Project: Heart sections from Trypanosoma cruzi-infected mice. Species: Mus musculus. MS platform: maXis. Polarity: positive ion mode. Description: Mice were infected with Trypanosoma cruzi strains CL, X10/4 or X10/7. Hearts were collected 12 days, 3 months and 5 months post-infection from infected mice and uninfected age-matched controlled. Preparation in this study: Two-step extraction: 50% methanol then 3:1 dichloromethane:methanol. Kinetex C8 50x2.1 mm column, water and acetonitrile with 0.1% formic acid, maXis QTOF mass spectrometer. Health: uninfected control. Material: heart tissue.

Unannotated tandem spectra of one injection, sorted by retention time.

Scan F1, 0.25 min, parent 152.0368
82.014 27
86.993 68
87.993 11
96.989 8
100.024 36
105.003 100
106.005 10
110.009 10
118.036 35
119.037 6
123.014 78
124.016 13
128.019 27
146.029 12

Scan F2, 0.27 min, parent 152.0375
82.012 16
83.015 6
86.993 60
87.992 13
96.987 10
100.024 48
105.004 100
106.005 22
110.010 6
118.035 26
119.037 13
123.014 89
128.020 27
146.031 24

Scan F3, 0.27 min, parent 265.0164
126.976 10
134.999 13
136.001 17
136.062 100
144.984 16
153.011 24
162.995 66
163.996 16
164.993 28
180.999 11
190.990 24
191.990 13
218.982 29
219.988 13

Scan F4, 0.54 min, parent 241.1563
84.082 13
86.063 7
91.958 7
98.097 7
113.966 7
114.055 7
123.087 8
137.051 7
138.995 7
153.043 7
188.924 11
196.098 8
214.166 7
241.157 100

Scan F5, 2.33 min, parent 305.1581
81.068 26
84.079 24
96.084 14
103.057 18
122.095 14
146.099 14
160.076 15
172.115 18
201.069 16
212.144 14
233.094 18
280.236 16
303.144 22
305.156 100

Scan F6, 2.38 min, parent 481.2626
84.082 9
86.096 20
89.060 10
121.095 9
125.005 12
137.099 12
178.068 10
184.072 15
217.103 9
295.109 18
329.093 10
435.516 9
479.234 17
481.265 100

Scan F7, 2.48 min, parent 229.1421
81.068 15
83.050 13
91.057 16
106.070 11
109.078 12
111.058 14
123.116 13
137.098 14
146.089 11
149.122 12
162.132 15
200.149 14
203.082 15
229.143 100

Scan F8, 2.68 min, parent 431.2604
81.074 13
83.085 13
86.096 11
97.065 27
99.045 11
105.070 20
107.087 16
121.103 17
123.053 11
123.079 11
124.084 16
137.042 11
253.175 11
431.261 100

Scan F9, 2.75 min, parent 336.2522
92.056 8
95.083 10
98.987 9
121.068 10
123.082 13
151.077 9
155.018 9
159.121 12
192.026 10
195.947 9
203.110 9
319.246 9
334.179 13
336.254 100

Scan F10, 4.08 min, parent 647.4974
86.097 26
94.027 8
125.000 28
150.091 14
180.100 14
184.074 100
194.116 30
206.117 17
220.132 51
223.117 19
236.127 10
280.159 9
318.249 8
351.235 9

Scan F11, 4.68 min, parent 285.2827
88.075 100
93.070 49
95.086 81
107.086 56
109.101 56
116.111 70
124.091 65
128.003 51
131.090 49
140.117 64
157.105 68
176.921 56
192.881 52
226.113 49

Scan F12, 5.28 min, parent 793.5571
86.096 23
125.000 19
184.074 100
185.078 7

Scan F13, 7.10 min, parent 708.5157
147.116 30
251.048 15
327.080 100
328.082 17
383.143 86
384.152 18
439.204 90
440.210 22
495.268 67
496.270 29
551.328 48
607.389 41
608.401 28
663.455 33

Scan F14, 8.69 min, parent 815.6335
86.096 19
125.000 16
184.074 100
185.077 8

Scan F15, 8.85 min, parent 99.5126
88.006 39
93.954 18
96.011 28
97.007 100

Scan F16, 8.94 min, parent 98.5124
78.000 13
79.019 14
85.002 11
86.094 9
87.004 100
90.949 33
92.946 8
93.010 13
96.010 44
97.011 9

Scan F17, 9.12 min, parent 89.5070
76.515 33
83.503 42
84.501 100
86.499 30
87.004 81

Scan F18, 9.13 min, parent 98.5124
74.997 7
77.999 5
84.003 5
87.004 100
88.953 6
90.948 32
94.942 8
95.011 13
96.009 74

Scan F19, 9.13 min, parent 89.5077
75.497 47
84.502 62
86.989 25
87.004 100

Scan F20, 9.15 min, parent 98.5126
77.999 7
87.005 86
88.005 9
88.952 5
90.948 75
96.010 100

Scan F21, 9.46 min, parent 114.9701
90.949 95
91.946 7
92.946 10
100.944 53
108.959 100
109.964 10
114.968 4

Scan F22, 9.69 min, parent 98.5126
86.005 24
87.004 7
90.941 16
96.009 100
